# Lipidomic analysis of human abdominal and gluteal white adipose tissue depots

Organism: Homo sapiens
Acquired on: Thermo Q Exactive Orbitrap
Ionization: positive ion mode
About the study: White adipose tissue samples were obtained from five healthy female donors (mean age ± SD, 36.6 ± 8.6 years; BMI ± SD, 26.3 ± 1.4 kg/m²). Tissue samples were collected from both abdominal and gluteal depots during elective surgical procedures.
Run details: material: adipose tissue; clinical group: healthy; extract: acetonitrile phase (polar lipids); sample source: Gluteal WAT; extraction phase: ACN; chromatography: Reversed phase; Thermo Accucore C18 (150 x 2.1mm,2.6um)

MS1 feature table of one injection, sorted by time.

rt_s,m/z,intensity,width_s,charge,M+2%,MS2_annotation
672,841.528,6.6e5,16,1,19,
672,797.083,6.2e5,16,-,-,
675,810.601,6.7e7,19,1,16,C46H84NO8P [M+H]+
675,734.571,4.3e7,21,1,11,
675,832.583,9.2e6,16,1,-,
675,756.553,5.6e6,21,1,-,
675,836.616,2.3e6,30,1,-,
675,900.571,1.2e6,16,1,23,
675,824.536,8.4e5,11,-,-,
677,537.396,9.2e6,16,1,5,
677,532.440,5.5e6,16,1,-,
677,515.414,2.0e6,16,-,-,
677,560.472,1.7e6,13,1,-,
677,752.559,1.5e6,19,1,-,
677,553.370,1.3e6,16,1,12,
680,538.520,1.3e6,13,1,-,
680,560.502,1.3e6,13,1,-,
683,731.607,1.7e7,16,1,11,SM 36:1;O2; C41H83N2O6P [M+H]+
683,753.589,1.8e6,16,1,12,C41H83N2NaO6P+
683,766.536,7.4e5,13,-,-,
685,744.555,4.2e6,13,1,-,
685,746.569,1.6e6,19,1,-,
685,714.545,1.5e6,13,1,-,C40H77NO7P+
685,782.603,6.6e5,19,1,-,
688,718.539,7.6e6,13,1,10,
688,757.623,5.1e6,16,1,12,C43H86N2O6P+
688,740.521,1.3e6,13,1,-,
688,779.606,9.1e5,13,1,-,C43H85N2NaO6P+
691,786.602,1.8e8,19,1,13,C44H85NO8P+
691,808.582,3.2e7,16,1,-,
691,876.570,3.4e6,16,1,14,
691,824.558,1.7e6,13,1,21,C44H84KNO8P+
691,738.544,1.7e6,13,1,-,C42H77NO7P+
691,809.084,1.4e6,13,1,-,
691,893.562,9.2e5,13,1,-,
693,768.555,2.7e7,13,1,14,
693,790.535,3.8e6,11,1,13,
693,812.517,1.4e6,13,1,11,
693,786.526,1.3e6,19,1,-,
693,786.542,1.1e6,19,1,-,
693,796.580,8.9e5,19,1,-,
696,748.586,2.8e6,19,1,13,C41H82NO8P [M+H]+
696,775.605,1.8e6,40,1,-,
704,752.560,2.6e6,16,1,10,
707,776.560,2.2e6,13,1,-,C45H79NO7P+
707,848.273,8.0e5,13,1,66,
709,744.557,1.1e7,13,1,-,
709,766.537,1.9e6,13,1,-,C41H78NNaO8P+
709,834.599,1.0e6,16,1,-,
709,788.518,7.6e5,13,1,-,
712,812.617,9.3e6,19,1,13,PC 38:3; C46H86NO8P [M+H]+
712,766.573,5.4e6,19,1,-,
715,744.591,4.7e7,19,1,-,
715,684.204,1.3e7,13,1,50,
715,537.536,9.5e6,13,1,7,
715,794.606,6.9e6,21,1,-,PC O-38:5; C46H84NO7P [M+H]+
715,559.518,5.4e6,13,1,7,
715,582.594,1.7e6,13,1,-,
715,816.591,6.4e5,16,1,-,
717,774.602,3.6e6,40,-,-,
723,718.576,9.7e6,19,1,-,PC O-32:1; C40H80NO7P [M+H]+
723,740.559,1.0e6,24,1,-,
725,772.620,6.6e6,21,1,9,
728,728.560,4.2e6,16,1,-,C41H79NO7P+
728,436.343,1.2e6,377,-,-,
728,770.571,1.2e6,16,1,-,C43H80NO8P [M+H]+
728,750.542,7.7e5,16,1,-,C41H78NNaO7P+
731,745.624,1.0e6,16,-,-,C42H86N2O6P+
731,724.491,7.1e5,13,1,-,
731,615.497,6.8e5,13,1,-,
733,752.560,2.0e7,13,1,13,
733,770.607,1.2e7,24,1,-,
733,746.605,1.0e7,27,1,12,
733,702.545,1.0e7,13,1,11,C39H77NO7P+
733,774.542,3.4e6,13,1,14,
733,679.432,2.2e6,13,1,12,
733,724.527,1.8e6,13,1,8,
733,778.576,1.3e6,13,1,-,C45H80NO7P [M+H]+
733,796.524,1.3e6,13,1,-,
733,589.482,1.1e6,11,1,-,
733,838.633,7.9e5,19,1,16,
736,796.620,1.9e6,51,1,20,
736,800.617,8.3e5,19,1,16,C45H87NO8P+
739,758.607,1.2e6,41,1,-,C43H84NO7P [M+H]+
741,720.591,1.9e6,24,1,11,
741,636.558,6.4e5,14,1,-,C39H74NO5+
747,814.633,1.2e6,52,-,-,PC 38:2; C46H88NO8P [M+H]+
747,615.498,8.9e5,14,1,-,
747,610.542,7.9e5,14,1,-,
750,624.238,7.5e6,14,1,38,
752,728.561,1.1e7,14,1,11,C41H79NO7P+
752,750.543,2.0e6,14,1,-,C41H78NNaO7P+
752,772.523,9.0e5,14,1,-,
755,811.670,6.8e6,24,1,15,SM 42:3;O2; C47H91N2O6P [M+H]+
758,833.652,7.1e5,27,1,14,C47H91N2O6P [M+Na]+
763,788.618,4.8e7,19,1,14,C44H87NO8P+
763,810.600,4.7e6,21,1,-,
763,942.697,1.2e6,11,1,24,
769,762.602,4.0e6,22,1,11,PC 34:0; C42H84NO8P [M+H]+
771,754.576,1.3e6,16,1,-,C43H81NO7P+
774,785.586,1.3e6,16,-,-,
777,759.639,1.3e7,19,1,12,SM 38:1;O2; C43H87N2O6P [M+H]+
777,746.572,7.6e6,13,1,12,
777,768.553,1.4e6,13,1,-,
777,781.622,1.4e6,16,1,13,C43H87N2O6P [M+Na]+
779,785.655,9.6e6,22,1,14,SM 40:2;O2; C45H89N2O6P [M+H]+
779,807.637,1.1e6,19,1,12,C45H89N2NaO6P+
782,918.697,6.1e5,13,1,-,
787,548.505,5.3e6,14,1,8,C35H66NO3+
787,569.434,3.2e6,14,1,9,
787,553.461,1.0e6,14,1,-,
787,576.536,9.2e5,14,1,-,
790,758.224,8.7e6,14,1,61,
790,780.592,7.0e5,14,1,-,C45H83NO7P+
809,772.623,2.7e6,25,1,13,PC O-36:2; C44H86NO7P [M+H]+
812,565.569,1.1e7,16,1,8,
812,587.550,7.3e6,16,1,8,
812,610.626,1.8e6,16,1,10,
820,617.513,8.0e5,13,1,-,
823,799.671,4.0e6,24,1,14,SM 41:2;O2; C46H91N2O6P [M+H]+
823,730.577,3.1e6,14,1,12,C41H81NO7P+
823,773.656,3.0e6,19,1,11,SM 39:1;O2; C44H89N2O6P [M+H]+
823,752.559,6.8e5,14,1,-,
826,698.257,9.4e6,14,1,50,
837,813.687,1.7e7,19,1,15,SM 42:2;O2; C47H93N2O6P [M+H]+
837,835.668,1.8e6,19,1,13,C47H93N2NaO6P+
858,832.242,3.2e6,13,1,67,
858,827.702,8.9e5,22,1,18,
864,787.671,2.8e7,19,1,13,
864,647.460,2.3e7,11,1,11,
864,809.652,3.3e6,16,1,14,
864,429.241,6.7e5,655,-,-,
896,772.276,5.5e6,11,1,60,
904,593.600,3.2e6,14,1,8,
904,615.582,2.2e6,14,1,8,
909,801.687,7.3e6,24,1,14,
909,823.669,8.1e5,24,1,12,
917,906.262,9.5e5,13,1,80,
950,815.702,8.2e6,24,1,14,SM 42:1;O2; C47H95N2O6P [M+H]+
950,837.684,9.2e5,24,1,15,
958,846.295,3.4e6,13,1,70,
1014,920.314,2.4e6,13,1,75,
1030,721.579,1.1e6,16,1,12,
1030,699.597,9.9e5,16,1,12,
1062,994.333,1.6e6,13,1,92,
1108,1068.351,8.9e5,11,1,105,
1113,792.709,7.9e5,35,1,-,TG 46:2; C49H90O6 [M+NH4]+
1113,797.665,6.5e5,35,1,-,C49H90NaO6+
1116,818.725,1.1e6,27,1,21,
1116,823.681,9.1e5,27,1,16,
1116,844.741,8.6e5,32,1,23,TG 50:4; C53H94O6 [M+NH4]+
1116,849.696,7.3e5,29,1,21,C53H94NaO6+
1116,766.694,6.7e5,24,1,-,TG 44:1; C47H88O6 [M+NH4]+
1177,872.772,3.5e6,32,1,22,
1177,877.727,2.7e6,32,1,18,
1177,825.696,2.3e6,27,1,16,C51H94O6 [M+Na]+
1180,820.741,3.1e6,27,1,19,TG 48:2; C51H94O6 [M+NH4]+
1183,705.584,1.6e6,13,1,12,
1183,700.629,9.2e5,13,1,-,
1185,846.756,4.5e6,27,1,20,TG 50:3; C53H96O6 [M+NH4]+
1185,851.711,3.4e6,27,1,17,C53H96O6 [M+Na]+
1185,898.788,2.5e6,19,1,24,TG 54:5; C57H100O6 [M+NH4]+
1185,903.743,1.9e6,19,1,21,C57H100O6 [M+Na]+
1185,794.725,1.7e6,19,1,-,
1185,799.680,1.3e6,21,1,18,
1185,867.685,6.3e5,27,1,22,
1196,768.709,6.6e5,16,1,16,
1241,848.772,9.6e6,16,1,18,TG 50:2; C53H98O6 [M+NH4]+
1241,900.803,7.4e6,16,1,22,
1241,853.727,6.6e6,16,1,18,C53H98O6 [M+Na]+
1241,905.758,4.9e6,13,1,21,
1241,921.732,9.1e5,13,1,27,
1244,869.700,1.0e6,16,1,27,
1249,874.787,1.2e7,16,1,20,
1249,879.742,8.3e6,16,1,18,
1249,895.716,1.4e6,16,1,25,
1252,822.756,4.5e6,16,1,19,TG 48:1; C51H96O6 [M+NH4]+
1252,827.711,3.4e6,14,1,16,C51H96O6 [M+Na]+
1257,735.540,9.7e5,16,1,11,
1263,801.696,8.8e5,16,1,15,
1266,796.741,1.1e6,16,1,16,TG 46:0; C49H94O6 [M+NH4]+
1274,862.788,6.3e5,16,1,14,TG 51:2; C54H100O6 [M+NH4]+
1295,902.819,7.7e6,13,1,20,TG 54:3; C57H104O6 [M+NH4]+
1295,907.774,5.9e6,13,1,21,C57H104NaO6+
1295,923.748,1.0e6,13,1,25,
1306,876.803,1.3e7,16,1,20,TG 52:2; C55H102O6 [M+NH4]+
1306,881.758,9.0e6,16,1,20,C55H102O6 [M+Na]+
1306,897.732,1.5e6,16,1,22,
1316,850.787,4.5e6,13,1,18,
1316,855.743,3.5e6,13,1,18,
1332,824.772,7.9e5,19,1,18,
1332,829.728,6.5e5,16,1,20,
1367,904.835,1.2e6,16,1,22,TG 54:2; C57H106O6 [M+NH4]+
1367,909.790,1.0e6,16,1,23,
1380,878.819,1.0e6,16,1,20,TG 52:1; C55H104O6 [M+NH4]+
1380,883.774,7.7e5,16,1,21,C55H104O6 [M+Na]+
1628,548.505,6.3e5,464,-,-,
1651,313.144,1.1e6,827,-,-,C19H20O4 [M+H]+
1681,395.364,7.3e5,964,-,-,C24H47N2O2+
1694,327.009,1.3e6,763,-,-,
1694,329.006,1.2e6,790,-,-,
1715,279.160,1.3e6,825,-,-,C16H23O4+
1715,327.079,1.2e6,841,-,-,
1715,418.245,1.1e6,1015,-,-,C20H36NO8+
1715,369.126,6.7e5,835,-,-,C21H22O4P+
1755,446.276,1.1e6,972,-,-,C22H40NO8+
1877,441.299,7.0e5,790,-,-,
1925,488.874,1.4e6,289,-,-,
1925,393.299,8.9e5,1221,-,-,
1928,413.267,7.6e6,1018,1,4,
1928,420.886,1.9e6,292,-,-,
1946,352.898,1.2e6,592,-,-,
1954,301.142,2.0e6,1012,-,-,
1954,335.126,1.6e6,795,-,-,
1954,304.301,1.5e6,542,1,-,C21H38N [M]+
1954,326.379,1.4e6,798,-,-,
1954,556.861,1.2e6,252,-,-,
1954,624.849,9.8e5,223,-,-,
1954,692.836,9.3e5,183,1,34,
1954,447.905,8.5e5,183,-,-,
1954,760.824,7.6e5,157,1,34,
1954,515.893,6.5e5,120,-,-,
1954,312.363,6.4e5,1314,-,-,
1954,828.811,6.4e5,128,1,33,
1957,770.852,7.4e6,13,1,4,
1957,1110.790,1.7e6,13,1,-,
1957,804.846,1.6e6,13,-,-,
1957,736.859,1.5e6,13,-,-,
1957,872.833,1.3e6,11,-,-,
1957,940.821,1.0e6,8,-,-,
1957,256.963,9.3e5,19,-,-,
1957,668.872,8.2e5,11,-,-,
1957,270.978,7.6e5,133,-,-,
1957,451.231,6.8e5,197,1,-,
1957,423.200,6.3e5,255,1,-,
1959,430.915,2.2e7,13,1,2,
1959,362.927,1.5e7,13,1,2,
1959,498.902,1.5e7,13,1,3,
1959,566.890,1.2e7,13,1,3,
1959,634.877,9.8e6,13,1,4,
1959,702.865,8.9e6,13,1,4,
1959,838.840,5.8e6,13,1,4,
1959,906.827,4.3e6,13,1,-,
1959,974.815,3.0e6,13,1,-,
1959,294.939,2.6e6,13,-,-,
1959,1042.802,2.3e6,11,1,-,
1959,446.889,1.2e6,11,-,-,
1959,1178.778,1.1e6,11,-,-,
1959,378.901,9.4e5,11,-,-,
1959,514.876,7.6e5,11,-,-,
1959,1008.809,7.4e5,11,-,-,
1959,582.864,6.9e5,11,-,-,
1959,273.168,6.2e5,24,1,-,
1959,650.851,6.2e5,11,-,-,
1962,300.896,1.5e6,11,-,-,
1962,436.871,1.3e6,16,-,-,
1962,368.884,1.2e6,16,-,-,
1962,504.859,9.6e5,16,-,-,
1962,572.847,8.5e5,16,-,-,
1962,640.834,7.1e5,16,-,-,
